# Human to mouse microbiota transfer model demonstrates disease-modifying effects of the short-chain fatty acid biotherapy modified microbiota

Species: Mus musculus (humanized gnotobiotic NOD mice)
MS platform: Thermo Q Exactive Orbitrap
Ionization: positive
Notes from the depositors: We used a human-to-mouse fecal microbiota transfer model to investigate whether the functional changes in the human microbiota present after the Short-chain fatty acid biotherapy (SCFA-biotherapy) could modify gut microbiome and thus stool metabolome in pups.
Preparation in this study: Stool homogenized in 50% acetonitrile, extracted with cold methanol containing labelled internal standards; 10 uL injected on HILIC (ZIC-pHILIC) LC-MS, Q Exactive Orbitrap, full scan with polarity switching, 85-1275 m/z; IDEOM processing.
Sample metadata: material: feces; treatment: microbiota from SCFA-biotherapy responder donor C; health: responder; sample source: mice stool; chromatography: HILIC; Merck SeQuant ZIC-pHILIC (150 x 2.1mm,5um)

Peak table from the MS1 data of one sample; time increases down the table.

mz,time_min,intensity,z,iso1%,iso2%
368.218,4.42,1.1e6,-,-,-
307.264,4.43,2.1e6,-,-,-
499.291,4.43,1.7e6,-,-,-
217.108,4.43,1.2e6,-,-,-
970.586,4.43,1.2e6,-,-,-
972.594,4.43,9.6e5,-,-,-
504.369,4.45,1.4e6,-,-,-
371.242,4.45,1.1e6,-,-,-
338.342,4.45,1.0e6,-,-,-
1032.596,4.46,2.0e6,-,-,-
304.174,4.46,1.3e6,-,-,-
437.304,4.46,1.3e6,-,-,-
362.210,4.46,1.1e6,-,-,-
536.329,4.48,2.2e6,-,-,-
342.240,4.48,1.9e6,-,-,-
481.281,4.48,1.8e6,-,-,-
429.269,4.48,1.2e6,-,-,-
118.065,4.48,1.0e6,-,-,-
537.325,4.48,9.9e5,-,-,-
321.148,4.49,4.0e6,-,-,-
455.351,4.49,2.5e6,-,-,-
172.134,4.49,1.0e6,-,-,-
149.133,4.49,9.6e5,-,-,-
1031.593,4.51,3.1e6,-,-,-
471.281,4.51,2.3e6,-,-,-
425.308,4.51,1.5e6,-,-,-
1049.622,4.51,1.3e6,-,-,-
417.203,4.51,1.2e6,-,-,-
277.129,4.52,2.8e6,-,-,-
375.274,4.52,2.0e6,-,-,-
538.284,4.52,1.9e6,-,-,-
191.085,4.52,1.7e6,-,-,-
798.472,4.52,1.0e6,-,-,-
943.528,4.54,2.7e6,1,57,-
1033.596,4.54,1.3e6,-,-,-
191.093,4.54,1.1e6,-,-,-
309.160,4.54,9.7e5,-,-,-
444.296,4.55,2.1e6,-,-,-
357.263,4.55,1.7e6,-,-,-
407.203,4.55,1.2e6,-,-,-
622.317,4.57,1.8e6,-,-,-
589.303,4.57,1.7e6,-,-,-
369.227,4.57,1.5e6,-,-,-
265.098,4.57,1.4e6,-,-,-
472.351,4.57,1.3e6,-,-,-
253.071,4.57,1.3e6,-,-,-
357.206,4.57,1.2e6,-,-,-
424.367,4.57,1.1e6,-,-,-
395.243,4.57,1.1e6,-,-,-
913.519,4.57,1.1e6,-,-,-
428.265,4.58,3.9e6,-,-,-
306.134,4.58,3.0e6,-,-,-
379.306,4.58,1.8e6,-,-,-
466.319,4.58,1.6e6,-,-,-
339.193,4.58,1.1e6,-,-,-
300.202,4.58,1.0e6,-,-,-
480.278,4.60,5.2e6,-,-,-
417.172,4.60,1.3e6,-,-,-
350.124,4.60,1.0e6,-,-,-
416.170,4.61,2.4e6,-,-,-
520.281,4.61,1.7e6,-,-,-
374.246,4.61,1.4e6,-,-,-
313.177,4.61,1.0e6,-,-,-
272.113,4.63,2.6e6,-,-,-
377.290,4.63,1.9e6,-,-,-
334.129,4.63,1.2e6,-,-,-
406.197,4.63,1.1e6,-,-,-
230.085,4.63,1.1e6,-,-,-
209.154,4.63,9.9e5,-,-,-
430.317,4.64,3.0e6,-,-,-
402.286,4.64,2.7e6,-,-,-
334.178,4.64,1.4e6,-,-,-
599.402,4.64,1.1e6,-,-,-
336.144,4.64,1.0e6,-,-,-
318.167,4.64,1.0e6,-,-,-
524.262,4.64,9.7e5,-,-,-
428.300,4.66,2.6e6,-,-,-
444.261,4.66,2.0e6,-,-,-
448.281,4.66,1.7e6,-,-,-
393.227,4.66,1.7e6,-,-,-
409.221,4.66,1.2e6,-,-,-
309.087,4.66,9.6e5,-,-,-
621.314,4.67,4.7e6,-,-,-
349.259,4.67,2.7e6,-,-,-
460.292,4.67,2.5e6,-,-,-
477.272,4.67,2.4e6,-,-,-
400.270,4.67,2.1e6,-,-,-
434.257,4.67,1.7e6,-,-,-
450.296,4.67,1.5e6,-,-,-
561.330,4.67,1.4e6,-,-,-
386.254,4.67,1.3e6,-,-,-
650.342,4.67,1.3e6,-,-,-
324.192,4.67,1.2e6,-,-,-
424.280,4.67,1.1e6,-,-,-
350.208,4.67,1.0e6,-,-,-
305.233,4.67,1.0e6,-,-,-
640.328,4.69,4.7e6,1,28,-
311.222,4.69,4.0e6,1,23,-
603.304,4.69,3.3e6,1,45,-
541.266,4.69,3.3e6,-,-,-
468.309,4.69,2.5e6,-,-,-
609.329,4.69,2.2e6,1,44,-
329.232,4.69,2.1e6,-,-,-
411.238,4.69,1.8e6,-,-,-
547.312,4.69,1.7e6,-,-,-
404.212,4.69,1.6e6,-,-,-
405.218,4.69,1.5e6,-,-,-
511.256,4.69,1.5e6,-,-,-
378.249,4.69,1.4e6,-,-,-
423.275,4.69,1.4e6,-,-,-
543.278,4.69,1.1e6,-,-,-
607.315,4.69,1.1e6,-,-,-
611.344,4.69,9.6e5,-,-,-
518.349,4.69,9.6e5,-,-,-
586.343,4.70,3.3e6,1,39,-
534.296,4.70,1.5e6,-,-,-
397.200,4.70,1.1e6,-,-,-
338.173,4.70,1.1e6,-,-,-
410.164,4.70,1.1e6,-,-,-
589.294,4.70,1.1e6,-,-,-
466.292,4.70,1.1e6,-,-,-
699.346,4.70,1.0e6,-,-,-
239.165,4.70,9.6e5,-,-,-
423.362,4.78,2.4e6,1,36,-
471.347,4.79,2.8e6,1,40,-
439.357,4.79,2.3e6,1,31,-
459.382,4.79,1.7e6,-,-,-
377.268,4.79,1.4e6,-,-,-
487.343,4.79,9.9e5,-,-,-
473.363,4.81,2.1e6,-,-,-
491.374,4.81,1.4e6,-,-,-
238.071,4.81,1.1e6,-,-,-
375.330,4.81,1.0e6,-,-,-
424.307,4.82,3.8e6,-,-,-
338.277,4.82,1.1e6,-,-,-
401.273,4.82,9.7e5,-,-,-
391.287,4.84,3.6e6,1,30,-
431.278,4.84,1.5e6,-,-,-
375.216,4.84,1.5e6,-,-,-
380.218,4.84,1.4e6,-,-,-
532.295,4.84,1.2e6,-,-,-
398.230,4.84,1.1e6,-,-,-
395.243,4.84,1.0e6,-,-,-
277.129,4.86,4.6e6,-,-,-
251.165,4.86,3.2e6,-,-,-
341.170,4.86,2.9e6,1,24,-
373.276,4.86,2.6e6,-,-,-
388.187,4.86,2.5e6,-,-,-
316.225,4.86,2.4e6,-,-,-
424.208,4.86,2.4e6,-,-,-
460.291,4.86,2.3e6,-,-,-
319.166,4.86,2.3e6,-,-,-
191.092,4.86,2.2e6,-,-,-
549.324,4.86,2.0e6,-,-,-
363.156,4.86,1.8e6,-,-,-
817.584,4.86,1.7e6,-,-,-
374.243,4.86,1.6e6,-,-,-
294.156,4.86,1.6e6,-,-,-
346.233,4.86,1.6e6,-,-,-
376.186,4.86,1.5e6,-,-,-
635.340,4.86,1.5e6,-,-,-
392.184,4.86,1.4e6,-,-,-
373.199,4.86,1.4e6,-,-,-
589.290,4.86,1.3e6,-,-,-
439.257,4.86,1.3e6,-,-,-
417.271,4.86,1.3e6,-,-,-
87.044,4.86,1.2e6,-,-,-
105.055,4.86,1.2e6,-,-,-
379.187,4.86,1.2e6,-,-,-
360.194,4.86,1.1e6,-,-,-
355.265,4.86,1.1e6,-,-,-
432.214,4.86,1.1e6,-,-,-
404.182,4.86,1.1e6,-,-,-
273.184,4.86,1.0e6,-,-,-
368.217,4.86,1.0e6,-,-,-
291.196,4.87,5.3e6,1,26,-
541.267,4.87,5.2e6,-,-,-
332.219,4.87,5.0e6,1,15,-
332.182,4.87,4.9e6,1,27,53
362.173,4.87,3.5e6,-,-,-
327.218,4.87,3.5e6,-,-,-
415.220,4.87,3.2e6,-,-,-
328.223,4.87,2.8e6,-,-,-
405.219,4.87,2.3e6,-,-,-
402.285,4.87,2.1e6,-,-,-
429.235,4.87,2.1e6,-,-,-
366.203,4.87,2.0e6,-,-,-
365.171,4.87,1.9e6,-,-,-
360.237,4.87,1.8e6,-,-,-
325.176,4.87,1.8e6,-,-,-
137.096,4.87,1.8e6,-,-,-
342.203,4.87,1.8e6,-,-,-
434.257,4.87,1.7e6,-,-,-
402.249,4.87,1.7e6,-,-,-
446.276,4.87,1.6e6,-,-,-
393.168,4.87,1.6e6,-,-,-
289.178,4.87,1.5e6,-,-,-
400.270,4.87,1.5e6,-,-,-
219.138,4.87,1.5e6,-,-,-
361.142,4.87,1.5e6,-,-,-
